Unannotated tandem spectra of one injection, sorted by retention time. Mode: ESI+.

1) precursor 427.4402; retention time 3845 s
m/z 164.1888 (425); m/z 179.1619 (276); m/z 188.1091 (261); m/z 192.0840 (277); m/z 206.1964 (294); m/z 216.1463 (456); m/z 224.2757 (336); m/z 230.2415 (335); m/z 243.1568 (293); m/z 244.2643 (570); m/z 258.2705 (495); m/z 269.2139 (280); m/z 272.3406 (999); m/z 286.3433 (897); m/z 287.3499 (624); m/z 301.2625 (492); m/z 313.3120 (287); m/z 323.3083 (315); m/z 343.3500 (679); m/z 357.4305 (353); m/z 371.4346 (538); m/z 409.2960 (326)

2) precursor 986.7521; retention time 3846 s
m/z 504.5869 (32); m/z 522.6566 (53); m/z 602.5216 (999); m/z 603.1946 (31); m/z 607.5471 (136); m/z 968.7997 (386)

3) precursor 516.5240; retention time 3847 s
m/z 203.0628 (192); m/z 342.1812 (999); m/z 366.3381 (331); m/z 401.2671 (352); m/z 475.1206 (481); m/z 505.2017 (808)

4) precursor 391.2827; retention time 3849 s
m/z 97.1270 (182); m/z 113.1513 (370); m/z 138.0870 (67); m/z 148.9887 (627); m/z 167.1075 (586); m/z 191.1401 (246); m/z 260.2048 (46); m/z 261.1197 (289); m/z 268.2160 (81); m/z 278.7518 (999); m/z 293.3175 (215); m/z 309.2194 (142); m/z 373.4432 (333); m/z 389.4013 (279)

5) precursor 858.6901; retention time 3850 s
m/z 183.9658 (999); m/z 185.0314 (276); m/z 207.9990 (66); m/z 402.2393 (62); m/z 403.3807 (81); m/z 469.5404 (53); m/z 508.5780 (93); m/z 537.2950 (104); m/z 581.3774 (81); m/z 652.6807 (146); m/z 674.5841 (632); m/z 735.5824 (62); m/z 761.5908 (301); m/z 765.5679 (62); m/z 771.8279 (48); m/z 772.5880 (276); m/z 800.5818 (83); m/z 816.6799 (176); m/z 823.9911 (74); m/z 840.9938 (79); m/z 841.8793 (285); m/z 843.5303 (74)

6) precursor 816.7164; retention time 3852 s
m/z 183.9943 (139); m/z 631.5652 (93); m/z 652.7216 (117); m/z 653.6738 (311); m/z 654.6910 (999); m/z 675.6937 (76); m/z 773.4741 (48); m/z 798.7362 (65); m/z 816.7083 (105)

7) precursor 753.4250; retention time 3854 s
m/z 201.1915 (91); m/z 309.1770 (69); m/z 357.2665 (92); m/z 361.3093 (136); m/z 392.4336 (58); m/z 451.5271 (111); m/z 473.3395 (103); m/z 495.5553 (74); m/z 543.5364 (137); m/z 567.2029 (137); m/z 589.6063 (99); m/z 628.8149 (74); m/z 653.8792 (180); m/z 655.7706 (188); m/z 660.6075 (93); m/z 669.3047 (134); m/z 692.2489 (230); m/z 694.6617 (108); m/z 709.6014 (999); m/z 716.7158 (203); m/z 734.7560 (260); m/z 735.8843 (341)

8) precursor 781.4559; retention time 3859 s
m/z 265.1049 (326); m/z 550.3951 (231); m/z 601.5085 (410); m/z 619.7771 (793); m/z 683.7065 (999); m/z 738.7311 (694)

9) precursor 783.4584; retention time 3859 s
m/z 167.1620 (31); m/z 184.0716 (387); m/z 431.6693 (41); m/z 441.2452 (33); m/z 478.5761 (30); m/z 496.4911 (32); m/z 515.2737 (34); m/z 529.7372 (41); m/z 600.6534 (92); m/z 603.0193 (43); m/z 603.7568 (210); m/z 621.7671 (90); m/z 630.8006 (39); m/z 642.6710 (127); m/z 643.5054 (33); m/z 659.8655 (36); m/z 722.4429 (67); m/z 723.9722 (363); m/z 724.6064 (999); m/z 728.6562 (71); m/z 765.7875 (133)

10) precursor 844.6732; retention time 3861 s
m/z 184.1416 (999); m/z 272.2499 (100); m/z 549.2712 (126); m/z 562.1982 (101); m/z 565.1936 (95); m/z 580.2291 (73); m/z 580.9569 (157); m/z 588.6832 (275); m/z 591.3129 (168); m/z 593.2615 (163); m/z 633.4436 (139); m/z 721.4329 (91); m/z 741.1240 (132); m/z 745.7334 (81); m/z 759.4630 (100); m/z 774.9762 (136); m/z 809.0034 (78); m/z 815.7550 (225); m/z 817.9510 (143); m/z 826.0883 (218); m/z 826.8994 (420)

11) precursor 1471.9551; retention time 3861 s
m/z 91.0784 (58); m/z 95.0857 (84); m/z 274.9685 (999); m/z 337.2751 (72); m/z 383.2058 (73); m/z 526.2748 (65); m/z 574.4916 (95); m/z 584.9158 (62); m/z 598.0883 (63); m/z 598.4875 (72); m/z 599.5103 (81); m/z 606.1742 (62); m/z 679.1753 (74); m/z 706.4181 (89); m/z 757.0834 (58); m/z 939.4670 (59); m/z 1037.5918 (78); m/z 1158.4541 (66); m/z 1262.1877 (103); m/z 1295.4161 (69); m/z 1297.3942 (248); m/z 1431.0623 (62)

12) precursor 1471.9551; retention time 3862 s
m/z 574.6893 (171); m/z 598.6931 (112); m/z 599.4773 (248); m/z 600.6025 (230); m/z 601.7012 (90); m/z 623.6364 (133); m/z 847.5397 (506); m/z 848.4431 (567); m/z 849.6041 (361); m/z 871.5363 (585); m/z 872.5388 (647); m/z 873.4960 (415); m/z 874.5686 (742); m/z 875.5623 (198); m/z 895.5576 (127); m/z 897.5865 (553); m/z 898.6357 (999); m/z 899.5536 (249); m/z 923.5909 (106); m/z 924.5952 (134); m/z 1415.9413 (166); m/z 1454.1830 (199)

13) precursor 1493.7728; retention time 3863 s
m/z 597.5627 (189); m/z 623.6198 (266); m/z 823.5364 (40); m/z 845.7311 (31); m/z 853.5883 (66); m/z 871.4868 (884); m/z 872.4209 (37); m/z 873.6427 (45); m/z 879.5725 (37); m/z 895.7111 (88); m/z 897.4929 (999); m/z 898.4729 (32); m/z 945.5820 (39)

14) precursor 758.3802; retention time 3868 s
m/z 101.1262 (183); m/z 126.1355 (176); m/z 184.0731 (999); m/z 195.0070 (197); m/z 343.3815 (240); m/z 344.7024 (202); m/z 528.7882 (239); m/z 575.4597 (231); m/z 753.4154 (339); m/z 758.3812 (956)

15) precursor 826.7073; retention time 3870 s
m/z 628.8063 (34); m/z 664.7770 (56); m/z 673.5234 (134); m/z 691.4702 (43); m/z 763.8027 (47); m/z 767.6060 (999); m/z 771.6688 (31); m/z 783.6514 (53); m/z 796.3455 (35); m/z 808.8381 (228)

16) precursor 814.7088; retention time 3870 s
m/z 120.9658 (177); m/z 164.0078 (192); m/z 184.0729 (999); m/z 207.9976 (193); m/z 607.5546 (31); m/z 651.5328 (141); m/z 673.5145 (511); m/z 771.4916 (64)

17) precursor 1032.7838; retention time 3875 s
m/z 623.5710 (115); m/z 624.5744 (279); m/z 625.6129 (95); m/z 651.5826 (361); m/z 652.5810 (999); m/z 653.5699 (329)

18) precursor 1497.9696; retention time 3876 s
m/z 599.6035 (289); m/z 600.5343 (244); m/z 601.5551 (92); m/z 623.5879 (146); m/z 624.5494 (169); m/z 625.6431 (187); m/z 848.5123 (132); m/z 871.5374 (464); m/z 872.5188 (485); m/z 873.5049 (878); m/z 874.4717 (913); m/z 875.5076 (361); m/z 881.5043 (88); m/z 896.6804 (228); m/z 897.5872 (577); m/z 898.5741 (999); m/z 899.5557 (638); m/z 900.4827 (467); m/z 901.4791 (178); m/z 923.5192 (119); m/z 924.4663 (197); m/z 1480.1895 (144)

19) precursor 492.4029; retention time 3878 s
m/z 180.0814 (36); m/z 276.3268 (56); m/z 324.3427 (38); m/z 342.3360 (37); m/z 379.1813 (333); m/z 414.2018 (242); m/z 437.2760 (185); m/z 447.3727 (999); m/z 448.2260 (134); m/z 464.5385 (127); m/z 474.5204 (518)

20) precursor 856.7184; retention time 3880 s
m/z 183.9671 (126); m/z 257.0106 (106); m/z 365.2707 (80); m/z 472.2755 (128); m/z 504.0123 (68); m/z 515.6904 (60); m/z 576.6041 (124); m/z 605.6100 (74); m/z 681.3492 (130); m/z 715.5597 (118); m/z 731.0894 (62); m/z 759.4540 (222); m/z 767.7256 (51); m/z 769.6754 (632); m/z 770.8590 (103); m/z 776.6309 (120); m/z 784.4923 (52); m/z 792.6920 (119); m/z 800.0801 (146); m/z 838.8220 (999)

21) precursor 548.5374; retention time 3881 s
m/z 247.2411 (58); m/z 264.2796 (52); m/z 265.3240 (99); m/z 282.2103 (999); m/z 284.2657 (807); m/z 492.5266 (32); m/z 530.6874 (456); m/z 531.5660 (57)

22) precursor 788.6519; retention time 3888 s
m/z 184.1177 (458); m/z 322.3057 (33); m/z 392.3882 (35); m/z 393.4585 (132); m/z 394.4299 (34); m/z 397.4417 (46); m/z 504.2944 (20); m/z 507.1680 (28); m/z 635.6266 (26); m/z 647.7704 (266); m/z 688.4641 (20); m/z 690.6290 (78); m/z 719.0862 (28); m/z 727.0177 (33); m/z 730.7562 (32); m/z 732.5880 (67); m/z 735.0127 (26); m/z 744.2349 (21); m/z 745.2257 (49); m/z 769.9794 (24); m/z 770.8140 (211); m/z 788.6450 (999)

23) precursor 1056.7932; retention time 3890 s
m/z 430.4388 (32); m/z 649.5826 (113); m/z 651.5747 (999); m/z 652.3672 (37)

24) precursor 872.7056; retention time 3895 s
m/z 183.9930 (999); m/z 598.5312 (126); m/z 599.4898 (90); m/z 608.5566 (30); m/z 753.6837 (33); m/z 783.8602 (34); m/z 853.7399 (65); m/z 854.9939 (162)

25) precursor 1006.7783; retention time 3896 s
m/z 341.3595 (105); m/z 380.3909 (41); m/z 402.2361 (71); m/z 403.3015 (54); m/z 445.3322 (52); m/z 599.5742 (190); m/z 627.6179 (999); m/z 628.9802 (47); m/z 823.5886 (36); m/z 963.0206 (33)

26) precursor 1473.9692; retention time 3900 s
m/z 575.6736 (217); m/z 598.5364 (207); m/z 599.5693 (206); m/z 601.5738 (372); m/z 602.4931 (225); m/z 623.6501 (237); m/z 624.6602 (301); m/z 849.5018 (772); m/z 850.5763 (669); m/z 851.5850 (306); m/z 871.4802 (602); m/z 872.5121 (839); m/z 873.5566 (712); m/z 874.6725 (300); m/z 875.6031 (796); m/z 876.6132 (999); m/z 877.5789 (520); m/z 897.5753 (737); m/z 898.4944 (903); m/z 899.4331 (586); m/z 900.5569 (225); m/z 1417.8181 (319)

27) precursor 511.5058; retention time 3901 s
m/z 129.0556 (40); m/z 227.1729 (83); m/z 265.3004 (31); m/z 453.3673 (47); m/z 454.9166 (131); m/z 484.1982 (166); m/z 493.5767 (999); m/z 494.5070 (60)

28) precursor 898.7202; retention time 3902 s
m/z 184.0601 (999); m/z 274.9543 (41); m/z 337.2927 (44); m/z 549.4946 (47); m/z 612.2302 (46); m/z 623.9053 (101); m/z 624.6805 (253); m/z 625.7523 (46); m/z 634.5629 (55); m/z 671.4117 (46); m/z 726.8792 (67); m/z 747.5273 (42); m/z 757.5516 (42); m/z 800.6161 (44); m/z 836.7170 (49); m/z 837.8616 (75); m/z 838.7571 (118); m/z 839.7667 (91); m/z 843.6321 (61); m/z 879.7754 (93); m/z 880.8864 (263); m/z 882.4354 (148)

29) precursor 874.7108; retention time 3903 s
m/z 184.0090 (999); m/z 185.0105 (270); m/z 185.9585 (104); m/z 610.5698 (31); m/z 856.9171 (32)

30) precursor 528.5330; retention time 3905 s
m/z 131.9857 (57); m/z 248.2128 (61); m/z 311.3355 (79); m/z 325.3497 (55); m/z 331.1325 (68); m/z 355.3784 (66); m/z 363.4160 (70); m/z 371.0040 (134); m/z 387.3503 (157); m/z 391.4476 (95); m/z 410.1932 (62); m/z 417.1970 (141); m/z 423.4135 (93); m/z 447.3202 (71); m/z 468.3067 (96); m/z 470.5134 (185); m/z 483.4229 (341); m/z 486.5411 (76); m/z 493.5979 (116); m/z 510.5731 (511); m/z 511.4984 (999); m/z 519.3799 (63)

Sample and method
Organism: Mus musculus
Acquired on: LTQ Orbitrap Velos
Study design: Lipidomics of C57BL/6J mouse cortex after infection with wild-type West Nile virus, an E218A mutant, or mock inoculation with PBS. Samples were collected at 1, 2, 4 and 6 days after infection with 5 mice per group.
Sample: material: brain cortex; method: LC-MS/MS lipidomics, positive mode, C18 150 mm; strain: C57BL/6J; extract: MPLEx chloroform/methanol, lipid phase; treatment: mock (PBS); time: 4 days
Study: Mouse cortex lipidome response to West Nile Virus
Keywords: omics, lipidomics, WNV
